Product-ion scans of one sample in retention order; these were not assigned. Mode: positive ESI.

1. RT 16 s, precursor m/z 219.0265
82.943	7
90.974	5
129.106	7
131.094	6
136.939	7
143.022	5
149.995	17
177.058	10
203.135	7
219.027	100

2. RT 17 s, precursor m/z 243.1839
104.107	100
106.954	5
147.115	10
175.053	7
203.053	44
207.207	5
218.999	7
223.072	5
226.071	18
243.184	5

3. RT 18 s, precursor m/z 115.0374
86.062	2
100.024	3
100.076	2
115.037	100

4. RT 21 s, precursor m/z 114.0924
95.027	5
114.093	100

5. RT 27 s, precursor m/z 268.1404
86.095	7
110.071	12
132.103	21
136.074	2
137.046	100
138.046	6
156.076	3
223.156	4
244.115	2
251.149	2

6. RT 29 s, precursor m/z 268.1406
86.098	5
110.073	10
111.074	1
132.104	19
137.046	100
138.048	7
156.080	2
223.155	1
268.137	3

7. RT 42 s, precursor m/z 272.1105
84.084	11
86.098	11
166.100	8
173.092	9
175.130	8
204.098	8
226.117	14
237.227	8
255.056	9
272.109	100

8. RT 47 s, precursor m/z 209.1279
84.047	35
86.098	46
129.106	12
130.088	9
175.119	94
176.126	8
193.103	11
197.125	33
200.120	100
209.127	60

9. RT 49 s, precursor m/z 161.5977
98.980	4
103.053	6
114.103	4
116.073	8
118.945	6
120.081	100
121.085	10
130.101	8
132.076	7
153.085	9

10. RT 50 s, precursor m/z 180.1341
84.083	25
86.098	79
129.102	16
130.086	44
135.070	9
147.113	75
157.135	16
165.057	10
175.120	60
180.137	100

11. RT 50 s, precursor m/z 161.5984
98.978	7
103.057	12
116.987	13
120.081	100
121.084	11
130.100	16
132.079	10
139.089	5
145.010	5
158.091	9

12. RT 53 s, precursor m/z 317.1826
86.098	93
133.063	69
157.133	73
183.110	100
187.115	89
215.139	56
217.089	52
243.135	54
300.157	53
317.178	97

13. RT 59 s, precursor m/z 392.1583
157.078	83
175.088	78
182.083	36
185.069	31
204.099	34
230.089	28
317.122	22
374.149	43
390.196	22
392.156	100

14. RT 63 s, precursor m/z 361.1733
183.112	32
185.165	36
187.075	32
189.122	32
205.116	35
244.090	32
280.133	44
342.178	63
350.685	32
359.256	100

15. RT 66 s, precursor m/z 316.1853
86.098	13
147.079	28
175.119	14
200.112	11
217.118	32
239.101	13
243.134	11
272.169	10
299.163	24
316.186	100

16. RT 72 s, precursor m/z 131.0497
86.098	11
88.955	2
103.021	4
103.056	100
104.908	2
105.044	5
116.985	2
131.049	46

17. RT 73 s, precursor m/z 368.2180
86.101	6
120.082	7
132.104	28
157.130	7
166.084	17
202.091	7
203.138	100
204.141	7
219.092	8
366.174	15

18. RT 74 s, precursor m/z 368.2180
110.068	19
132.102	49
157.133	34
166.094	24
189.084	19
203.139	100
204.139	12
217.080	18
366.137	13
366.178	26

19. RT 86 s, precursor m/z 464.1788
130.060	34
157.078	46
158.060	26
175.087	49
185.069	40
272.103	35
290.111	22
318.112	23
446.166	90
464.177	100

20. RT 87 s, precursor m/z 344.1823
86.100	14
133.060	8
185.161	10
213.160	22
245.116	43
326.131	9
327.154	31
342.158	17
342.220	10
344.181	100

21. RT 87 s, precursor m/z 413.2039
84.080	3
181.096	5
187.109	100
188.114	3
199.106	15
209.091	7
227.107	12
342.088	4
411.193	3
413.202	72

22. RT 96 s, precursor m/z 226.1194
84.046	9
84.083	6
86.097	6
103.056	5
120.082	100
121.086	8
158.094	5
175.119	14
217.116	8
226.120	84

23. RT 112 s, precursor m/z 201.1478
86.098	100
87.101	5
98.975	4
116.071	6
129.103	5
158.095	6
175.118	36
184.095	4
199.182	5
201.147	59

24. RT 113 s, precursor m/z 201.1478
86.098	100
116.070	10
130.094	6
132.106	4
133.101	4
158.095	12
175.120	45
180.136	4
199.180	4
201.148	68

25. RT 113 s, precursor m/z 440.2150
86.097	8
110.073	10
129.101	9
143.117	18
171.112	33
217.117	13
355.164	100
355.663	27
356.160	10
440.220	28

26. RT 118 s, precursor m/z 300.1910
86.098	31
129.102	19
158.093	9
183.150	9
185.167	11
187.107	100
188.111	12
211.144	8
213.159	26
300.191	92

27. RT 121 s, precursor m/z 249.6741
86.098	100
87.101	5
144.081	6
158.095	11
175.120	34
199.181	98
200.183	12
227.175	37
231.113	9
232.098	22

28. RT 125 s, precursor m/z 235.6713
84.083	6
86.098	100
129.103	8
130.088	9
147.114	28
157.133	5
199.181	68
200.185	9
226.157	12
227.174	30

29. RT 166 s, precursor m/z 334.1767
86.098	75
158.061	53
173.127	70
175.086	79
201.125	60
203.083	30
219.133	47
221.092	100
332.220	25
334.179	72

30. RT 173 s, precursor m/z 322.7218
86.098	24
120.082	10
136.077	15
143.118	56
147.115	14
164.072	29
171.112	17
182.082	100
187.146	11
322.723	10

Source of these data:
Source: Mus musculus
Instrument: maXis
Preparation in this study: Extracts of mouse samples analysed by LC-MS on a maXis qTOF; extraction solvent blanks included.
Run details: genotype: wild type; model: MUP-uPA
Data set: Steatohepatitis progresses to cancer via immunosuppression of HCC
